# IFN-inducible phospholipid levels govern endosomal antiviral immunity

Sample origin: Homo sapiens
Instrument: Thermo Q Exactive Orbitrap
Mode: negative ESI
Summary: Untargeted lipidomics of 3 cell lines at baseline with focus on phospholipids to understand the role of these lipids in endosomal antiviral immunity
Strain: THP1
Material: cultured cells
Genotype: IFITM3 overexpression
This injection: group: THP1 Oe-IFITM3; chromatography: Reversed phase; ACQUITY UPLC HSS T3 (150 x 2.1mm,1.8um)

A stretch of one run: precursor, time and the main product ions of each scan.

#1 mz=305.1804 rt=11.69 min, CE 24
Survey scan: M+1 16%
# strong, over 25%
63.961
# medium, 5 to 25%
61.987 71.012 71.887 92.075 106.896 221.994 235.047

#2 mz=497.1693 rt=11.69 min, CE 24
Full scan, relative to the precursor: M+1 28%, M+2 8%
# strong, over 25%
61.987 92.075 497.167
# medium, 5 to 25%
58.072 67.882

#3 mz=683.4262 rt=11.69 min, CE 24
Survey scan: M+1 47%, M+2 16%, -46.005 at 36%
# strong, over 25%
61.987 158.975 505.322 506.326 637.415
# medium, 5 to 25%
88.993 317.665 321.930 375.008 460.680

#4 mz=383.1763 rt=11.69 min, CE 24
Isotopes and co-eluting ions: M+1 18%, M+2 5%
# strong, over 25%
59.013 61.987 297.153 323.153
# medium, 5 to 25%
51.991 145.933 188.008 325.184 338.976

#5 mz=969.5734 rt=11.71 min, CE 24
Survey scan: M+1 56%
# strong, over 25%
241.013 887.571 888.566
# medium, 5 to 25%
92.072 92.078 283.266 305.249 581.307 624.322 863.559

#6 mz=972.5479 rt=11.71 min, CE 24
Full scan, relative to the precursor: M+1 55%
# strong, over 25%
92.074 305.250 887.562 888.561 889.571
# medium, 5 to 25%
241.013 283.266 581.314 643.300 890.584

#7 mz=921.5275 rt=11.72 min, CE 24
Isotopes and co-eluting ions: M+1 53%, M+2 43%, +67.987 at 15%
# strong, over 25%
863.569 864.568
# medium, 5 to 25%
189.856 241.013 281.174 281.250 283.266 366.346 403.843 742.606

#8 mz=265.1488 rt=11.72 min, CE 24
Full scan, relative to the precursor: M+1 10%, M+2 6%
# strong, over 25%
61.987 265.149
# medium, 5 to 25%
73.011 84.109 96.959 152.868 180.033 207.052 245.187 252.064

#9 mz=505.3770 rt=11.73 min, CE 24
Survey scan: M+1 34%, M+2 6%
# strong, over 25%
59.013
# medium, 5 to 25%
445.355 459.329

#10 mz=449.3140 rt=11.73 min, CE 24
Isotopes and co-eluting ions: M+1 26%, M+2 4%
# strong, over 25%
61.987 65.612 69.398 80.229 92.077 97.536 123.309 156.382 170.404 221.568

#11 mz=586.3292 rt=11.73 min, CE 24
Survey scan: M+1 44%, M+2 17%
# strong, over 25%
61.987
# medium, 5 to 25%
92.075
# weak, up to 5%
255.235

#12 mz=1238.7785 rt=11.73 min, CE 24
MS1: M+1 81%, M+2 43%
# strong, over 25%
297.296 300.948 448.272 832.658 1023.715 1182.081

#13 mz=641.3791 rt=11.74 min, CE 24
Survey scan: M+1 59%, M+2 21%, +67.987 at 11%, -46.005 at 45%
# strong, over 25%
61.987 92.071 92.076 138.840 180.145 330.656 463.272 464.277 505.323 506.321

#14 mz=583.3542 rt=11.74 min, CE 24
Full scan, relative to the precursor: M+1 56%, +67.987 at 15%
# strong, over 25%
391.234
# medium, 5 to 25%
143.033 325.682 392.238 523.336 530.755 549.079 552.529 557.682

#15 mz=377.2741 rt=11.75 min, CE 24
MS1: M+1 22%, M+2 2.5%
# strong, over 25%
61.987 92.072 92.078 218.044 343.899

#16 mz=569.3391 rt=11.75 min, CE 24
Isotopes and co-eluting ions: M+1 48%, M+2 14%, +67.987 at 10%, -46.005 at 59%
# strong, over 25%
391.235 523.333
# medium, 5 to 25%
61.987 92.077 113.048 121.028 313.391 387.994 392.237 465.332

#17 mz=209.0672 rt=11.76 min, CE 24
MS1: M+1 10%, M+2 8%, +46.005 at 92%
# strong, over 25%
76.969 119.962 176.859 191.057 207.012 209.067
# medium, 5 to 25%
59.013 61.987 69.927 191.816

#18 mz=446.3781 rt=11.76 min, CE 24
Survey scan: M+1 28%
# strong, over 25%
61.987 446.377
# medium, 5 to 25%
140.035 141.131 208.203 269.034 279.914

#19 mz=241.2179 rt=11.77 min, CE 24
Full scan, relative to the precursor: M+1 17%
# strong, over 25%
241.218
# medium, 5 to 25%
59.012 61.987 92.075 239.203
# weak, up to 5%
88.052 186.169 225.149

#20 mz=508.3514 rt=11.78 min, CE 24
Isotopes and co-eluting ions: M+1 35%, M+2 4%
# strong, over 25%
59.013 61.987
# medium, 5 to 25%
92.071 92.077 96.105 397.980 410.291 418.191 461.945
# weak, up to 5%
116.147

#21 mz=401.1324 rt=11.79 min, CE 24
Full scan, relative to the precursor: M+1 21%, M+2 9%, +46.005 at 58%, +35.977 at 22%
# strong, over 25%
92.076 269.035
# medium, 5 to 25%
54.927 61.987 69.939 92.071 153.071 260.715 270.037 350.170

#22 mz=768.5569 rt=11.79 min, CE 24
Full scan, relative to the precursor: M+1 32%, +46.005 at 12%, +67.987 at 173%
# strong, over 25%
61.987 233.206 256.089 262.187 321.245 347.261 407.944 582.662 661.482

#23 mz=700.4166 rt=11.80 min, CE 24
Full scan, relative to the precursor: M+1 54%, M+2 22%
# strong, over 25%
61.987
# medium, 5 to 25%
92.072 92.077
# weak, up to 5%
507.323

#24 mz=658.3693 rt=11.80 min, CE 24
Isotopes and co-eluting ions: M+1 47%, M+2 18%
# strong, over 25%
61.987
# weak, up to 5%
92.074 421.750 472.884 552.968

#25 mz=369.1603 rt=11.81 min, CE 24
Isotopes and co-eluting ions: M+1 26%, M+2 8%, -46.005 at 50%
# strong, over 25%
60.066 61.987 83.049 251.300 256.117 311.170 339.407

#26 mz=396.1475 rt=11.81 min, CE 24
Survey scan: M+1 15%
# strong, over 25%
61.987 311.170
# medium, 5 to 25%
83.049 232.923 306.955 312.171 339.200

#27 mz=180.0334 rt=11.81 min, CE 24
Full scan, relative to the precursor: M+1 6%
# strong, over 25%
59.013 61.987 79.956 116.071 180.033
# medium, 5 to 25%
83.024 92.928 116.927 120.055 178.099

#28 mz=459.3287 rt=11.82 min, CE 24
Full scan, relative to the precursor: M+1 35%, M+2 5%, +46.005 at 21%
# strong, over 25%
459.328
# weak, up to 5%
51.038 90.101 92.075 133.029 191.130 205.149 244.289 413.255 444.293

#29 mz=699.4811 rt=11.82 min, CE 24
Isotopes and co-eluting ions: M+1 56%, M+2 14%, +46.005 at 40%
# strong, over 25%
61.987 699.480
# medium, 5 to 25%
92.075 284.824 465.217 505.319 506.328
# weak, up to 5%
91.124 113.038 261.799

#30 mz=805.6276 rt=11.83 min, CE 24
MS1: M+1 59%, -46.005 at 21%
# strong, over 25%
92.076 281.250 627.522 628.521 759.621
# medium, 5 to 25%
56.935 156.985 441.685 620.545 760.620

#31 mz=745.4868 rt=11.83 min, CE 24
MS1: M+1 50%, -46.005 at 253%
# strong, over 25%
61.987 92.075 685.528 699.483 700.492
# medium, 5 to 25%
291.309 363.786 613.343 697.868 698.388

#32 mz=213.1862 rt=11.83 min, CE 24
# strong, over 25%
213.186
# medium, 5 to 25%
59.012 61.987 92.077 105.969 168.989 180.859 197.992 211.170

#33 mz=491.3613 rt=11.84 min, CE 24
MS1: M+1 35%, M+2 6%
# strong, over 25%
61.987 67.094 94.953 157.928 187.940 259.942 305.151 446.361

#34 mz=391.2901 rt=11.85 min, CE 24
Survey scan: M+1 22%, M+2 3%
# strong, over 25%
59.013

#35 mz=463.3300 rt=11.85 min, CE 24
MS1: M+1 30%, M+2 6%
# strong, over 25%
59.013 61.987
# medium, 5 to 25%
92.072 92.078
# weak, up to 5%
173.881 311.171 417.491 418.142 461.339

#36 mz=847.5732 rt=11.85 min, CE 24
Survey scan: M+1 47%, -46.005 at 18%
# strong, over 25%
61.987 92.074 241.012 279.234 294.986 530.584 847.567
# medium, 5 to 25%
101.068

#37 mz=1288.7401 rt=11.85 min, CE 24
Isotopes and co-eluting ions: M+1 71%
# strong, over 25%
92.074 113.023 161.044 772.974 777.713 953.993 1212.896 1226.741 1227.738 1228.762

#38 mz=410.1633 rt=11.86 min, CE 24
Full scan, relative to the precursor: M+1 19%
# strong, over 25%
325.185
# medium, 5 to 25%
61.987 73.981 83.049 92.076 92.947 326.190

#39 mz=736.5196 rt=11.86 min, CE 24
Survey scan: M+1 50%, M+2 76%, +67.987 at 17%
# strong, over 25%
61.987 227.202 277.218
# medium, 5 to 25%
59.013 228.204 279.234 281.249 401.905 662.473 666.679

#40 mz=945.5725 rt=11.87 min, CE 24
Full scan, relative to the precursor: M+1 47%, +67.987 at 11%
# strong, over 25%
863.564 864.576
# medium, 5 to 25%
92.071 92.077 241.012 281.250 283.265 424.306 581.313 587.549

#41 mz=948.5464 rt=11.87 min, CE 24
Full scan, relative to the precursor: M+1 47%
# strong, over 25%
92.073 241.012 863.568 864.570
# medium, 5 to 25%
152.995 281.250 283.265 419.258 612.769 889.574

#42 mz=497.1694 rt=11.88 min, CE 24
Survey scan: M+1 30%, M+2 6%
# strong, over 25%
61.987 92.075 497.169
# medium, 5 to 25%
129.857 171.983 172.991 230.798 277.993 319.863 434.927

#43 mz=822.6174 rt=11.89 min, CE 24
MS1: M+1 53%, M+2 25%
# strong, over 25%
61.987
# medium, 5 to 25%
628.527
# weak, up to 5%
281.249 377.249 748.657

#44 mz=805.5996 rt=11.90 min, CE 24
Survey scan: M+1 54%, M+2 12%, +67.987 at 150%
# strong, over 25%
92.077 127.000 283.265 311.297 627.521 628.521 759.621
# medium, 5 to 25%
284.267 760.624 805.602

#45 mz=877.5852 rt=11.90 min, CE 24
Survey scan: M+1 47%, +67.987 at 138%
# strong, over 25%
92.072 152.995 241.012 283.266 877.588
# medium, 5 to 25%
126.829 607.236 699.553 742.608 875.580

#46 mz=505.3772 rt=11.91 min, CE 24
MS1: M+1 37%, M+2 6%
# strong, over 25%
59.013
# medium, 5 to 25%
445.354 459.328
# weak, up to 5%
460.333

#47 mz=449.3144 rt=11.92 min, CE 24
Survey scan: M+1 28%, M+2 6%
# strong, over 25%
61.987 92.071 92.077 113.008 167.896 269.035

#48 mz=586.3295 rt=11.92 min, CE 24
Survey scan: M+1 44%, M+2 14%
# strong, over 25%
61.987
# medium, 5 to 25%
255.233

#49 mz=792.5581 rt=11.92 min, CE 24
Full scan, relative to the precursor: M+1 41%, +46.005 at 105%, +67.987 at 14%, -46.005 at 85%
# strong, over 25%
61.987 109.965 255.234 345.243 465.316
# medium, 5 to 25%
77.022

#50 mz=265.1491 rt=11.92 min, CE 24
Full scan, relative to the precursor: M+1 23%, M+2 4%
# strong, over 25%
265.148
# medium, 5 to 25%
61.987 96.959 180.033

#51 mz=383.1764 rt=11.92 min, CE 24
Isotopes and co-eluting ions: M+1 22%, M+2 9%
# strong, over 25%
59.013 61.987 92.074 297.153 323.154 325.185
# medium, 5 to 25%
91.967 92.079 174.902

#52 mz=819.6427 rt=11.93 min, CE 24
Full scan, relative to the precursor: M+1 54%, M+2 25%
# strong, over 25%
61.987 92.072 92.077 281.250 627.523 628.527 721.278 759.615 760.629 792.021

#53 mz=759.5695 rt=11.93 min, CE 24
# strong, over 25%
61.987 168.042 627.518 685.531 686.532 699.474
# medium, 5 to 25%
83.024 295.229 628.520 700.487

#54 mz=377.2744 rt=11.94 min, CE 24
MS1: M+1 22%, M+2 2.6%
# strong, over 25%
66.026 92.074 307.892
# medium, 5 to 25%
54.074

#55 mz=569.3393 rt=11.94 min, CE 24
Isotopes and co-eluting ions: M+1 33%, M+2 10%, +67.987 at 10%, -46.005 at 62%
# strong, over 25%
391.236 392.238 523.333
# medium, 5 to 25%
61.987 92.074 115.075 121.028 377.038 452.303 524.339

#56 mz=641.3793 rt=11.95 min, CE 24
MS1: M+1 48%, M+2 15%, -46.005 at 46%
# strong, over 25%
61.987 463.275 464.276 470.390 505.323 506.324
# medium, 5 to 25%
70.030 245.175 284.156

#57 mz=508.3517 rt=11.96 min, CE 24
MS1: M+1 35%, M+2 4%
# strong, over 25%
59.012 61.987
# medium, 5 to 25%
60.016 460.329
# weak, up to 5%
355.218 446.360

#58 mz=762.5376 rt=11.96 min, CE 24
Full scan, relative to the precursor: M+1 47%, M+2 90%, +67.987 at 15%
# strong, over 25%
61.987 227.202 253.218 688.497
# medium, 5 to 25%
59.012 168.042 254.221 303.234 329.250 689.496

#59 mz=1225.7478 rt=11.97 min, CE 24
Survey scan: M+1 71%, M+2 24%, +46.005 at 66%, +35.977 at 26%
# strong, over 25%
92.071 92.077 101.024 113.023 161.045 1225.755
# medium, 5 to 25%
238.112 528.396 541.693 891.829

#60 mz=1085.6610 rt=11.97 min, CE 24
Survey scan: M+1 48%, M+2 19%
# strong, over 25%
89.023 92.077 101.023 113.023 119.034 161.045 179.056 221.066 1023.656 1024.668
